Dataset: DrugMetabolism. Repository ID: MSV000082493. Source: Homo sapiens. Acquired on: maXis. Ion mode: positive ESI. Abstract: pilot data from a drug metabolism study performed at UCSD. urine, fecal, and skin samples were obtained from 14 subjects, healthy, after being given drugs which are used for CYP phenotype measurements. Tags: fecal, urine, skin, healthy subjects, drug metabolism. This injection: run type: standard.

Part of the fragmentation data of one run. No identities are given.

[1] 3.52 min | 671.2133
<peaks>
133.991 83
182.065 79
285.138 97
297.149 480
328.110 999
330.126 81
331.126 172
331.157 81
351.979 86
361.094 116
363.859 74
395.021 97
425.852 86
440.766 74
524.736 74
555.695 81
623.024 76
671.209 139
</peaks>

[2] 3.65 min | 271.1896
<peaks>
89.061 71
153.000 64
171.119 97
193.156 66
195.136 60
234.094 104
255.160 141
271.189 999
</peaks>

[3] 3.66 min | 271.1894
<peaks>
170.959 27
193.160 41
195.096 63
195.142 65
195.200 25
196.142 66
213.117 31
251.203 32
254.215 47
255.165 104
256.168 39
271.189 999
</peaks>

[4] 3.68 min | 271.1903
<peaks>
142.946 54
150.934 95
171.079 126
213.127 75
240.230 85
252.113 95
255.180 122
271.190 999
</peaks>

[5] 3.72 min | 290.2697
<peaks>
205.180 100
217.198 103
242.247 157
262.041 62
288.249 106
288.290 100
290.272 999
</peaks>

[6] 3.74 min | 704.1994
<peaks>
83.023 63
180.885 29
223.095 26
278.893 29
294.081 22
296.099 29
299.120 87
312.096 124
313.095 26
327.131 27
589.171 25
598.941 24
599.898 26
603.191 41
623.152 23
644.009 999
645.006 178
663.002 29
</peaks>

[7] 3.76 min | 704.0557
<peaks>
280.886 55
294.087 96
295.091 74
296.108 133
313.111 56
329.141 59
347.015 71
394.834 53
512.022 55
532.793 50
562.859 40
592.208 47
619.038 51
619.975 64
644.014 999
644.100 47
645.014 120
645.064 61
</peaks>

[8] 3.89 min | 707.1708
<peaks>
313.126 37
318.088 586
319.086 53
321.108 82
336.084 47
348.828 45
464.965 41
482.958 61
532.681 37
534.596 37
560.771 72
570.780 37
616.199 75
643.218 45
644.013 999
644.180 46
645.012 246
681.012 45
</peaks>

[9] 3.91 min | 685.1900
<peaks>
195.096 99
228.110 99
256.841 109
296.104 999
297.112 243
299.116 380
300.123 195
311.126 316
314.147 102
374.060 96
437.191 102
531.780 105
572.969 96
586.229 115
587.054 99
595.860 156
682.893 96
683.057 93
</peaks>

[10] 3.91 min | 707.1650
<peaks>
134.966 50
172.988 64
256.902 40
318.082 113
319.082 82
336.087 41
342.868 59
357.196 66
367.868 47
398.069 63
420.808 49
586.839 44
596.810 62
625.908 60
627.081 43
644.012 999
645.008 386
647.045 40
</peaks>

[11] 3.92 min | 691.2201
<peaks>
296.105 592
297.106 60
298.091 63
299.122 999
300.125 212
300.164 54
311.137 127
312.121 76
314.149 622
382.980 60
402.911 60
536.737 65
543.070 56
552.845 58
569.994 72
611.672 60
638.998 60
688.205 89
</peaks>

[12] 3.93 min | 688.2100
<peaks>
130.958 59
204.112 55
228.105 104
296.107 701
297.108 267
299.123 999
300.127 120
311.127 336
312.138 53
314.146 265
388.825 61
396.792 52
526.787 44
530.827 49
534.146 46
562.817 52
633.008 44
686.200 101
</peaks>

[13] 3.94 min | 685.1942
<peaks>
296.103 999
297.105 76
299.125 358
311.128 229
314.151 109
324.901 61
329.122 52
346.110 55
410.307 49
469.211 57
501.047 50
543.730 59
556.985 81
582.024 67
618.940 61
651.368 67
662.940 55
685.185 86
</peaks>

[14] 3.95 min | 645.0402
<peaks>
133.972 953
218.922 613
327.123 636
331.181 590
354.077 726
401.248 636
419.027 726
452.128 704
475.793 749
521.729 568
527.783 772
544.718 613
571.031 999
603.026 590
617.017 590
630.905 658
643.045 794
643.186 817
</peaks>

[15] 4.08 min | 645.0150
<peaks>
208.032 307
260.920 423
316.101 436
336.855 333
346.788 461
373.808 397
419.860 320
466.809 320
503.147 423
524.092 410
541.107 410
565.037 474
566.674 359
584.995 346
600.009 372
629.195 679
642.329 307
645.016 999
</peaks>

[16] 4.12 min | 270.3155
<peaks>
80.947 41
83.022 28
185.919 21
186.218 36
215.147 17
223.101 18
270.318 999
</peaks>

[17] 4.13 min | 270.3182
<peaks>
80.945 100
82.941 65
186.224 175
188.919 71
242.923 59
270.319 999
</peaks>

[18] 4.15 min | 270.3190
<peaks>
82.940 128
129.110 98
137.096 68
184.202 134
186.223 98
197.082 48
206.931 74
222.943 125
228.940 119
247.033 98
268.185 62
270.318 999
</peaks>

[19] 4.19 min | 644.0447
<peaks>
137.003 687
237.012 541
292.791 479
318.215 999
336.087 479
450.862 333
464.719 333
483.081 333
502.735 541
511.014 666
596.362 729
601.009 646
</peaks>

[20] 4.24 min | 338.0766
<peaks>
83.019 156
132.988 130
217.109 130
224.877 156
274.175 91
283.210 113
318.904 104
338.074 999
</peaks>

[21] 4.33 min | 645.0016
<peaks>
135.117 460
150.996 739
230.841 420
346.761 559
357.145 400
392.039 999
396.770 519
413.167 599
470.176 519
474.813 519
489.661 500
518.741 519
524.741 559
549.048 440
609.596 500
630.437 420
638.682 659
642.340 400
</peaks>

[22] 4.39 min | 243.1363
<peaks>
164.978 107
185.101 107
212.139 41
228.115 74
243.134 999
</peaks>

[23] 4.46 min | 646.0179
<peaks>
156.998 68
221.179 60
358.911 74
371.158 66
382.761 52
392.285 49
400.861 77
426.003 96
461.152 68
492.704 57
508.942 52
512.897 82
522.698 55
546.797 90
570.017 110
614.776 66
629.348 60
644.012 999
</peaks>

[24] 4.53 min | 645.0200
<peaks>
117.999 571
328.794 685
354.850 571
358.861 657
372.740 628
399.258 885
447.207 571
496.261 828
510.765 999
541.757 485
545.918 600
553.256 600
557.706 828
560.822 799
580.893 942
624.755 856
</peaks>

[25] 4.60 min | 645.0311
<peaks>
176.958 679
314.849 559
321.247 999
338.799 500
350.892 460
352.851 519
410.109 500
414.925 420
464.793 659
498.735 519
539.667 440
553.963 360
574.922 500
582.237 699
586.032 699
623.278 400
624.335 539
642.326 599
</peaks>

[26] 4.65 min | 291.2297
<peaks>
96.923 88
171.008 68
206.065 90
207.140 99
245.112 47
245.150 88
252.191 93
291.231 999
</peaks>

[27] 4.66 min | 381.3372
<peaks>
114.983 649
127.028 674
128.869 424
148.834 824
171.107 674
174.952 724
202.875 624
211.985 774
222.961 724
227.929 724
252.954 999
319.880 749
365.858 824
</peaks>

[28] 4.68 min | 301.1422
<peaks>
135.975 39
173.080 46
189.017 55
235.880 67
238.865 58
245.086 75
257.147 104
259.051 27
276.155 63
281.246 43
297.888 61
299.181 179
299.344 43
301.145 999
</peaks>

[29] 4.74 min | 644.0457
<peaks>
80.948 571
83.020 523
140.069 785
250.126 785
253.895 642
356.861 690
382.922 737
390.885 880
398.798 547
399.170 571
418.718 642
505.709 666
524.489 999
544.345 642
573.885 500
575.121 428
626.379 476
631.287 547
</peaks>

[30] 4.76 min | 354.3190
<peaks>
80.946 112
81.071 115
83.082 95
99.055 101
101.042 263
131.089 92
186.120 126
210.077 112
258.289 129
262.229 104
280.759 109
285.260 98
294.186 140
297.205 90
313.295 207
314.303 126
331.308 999
332.308 232
</peaks>
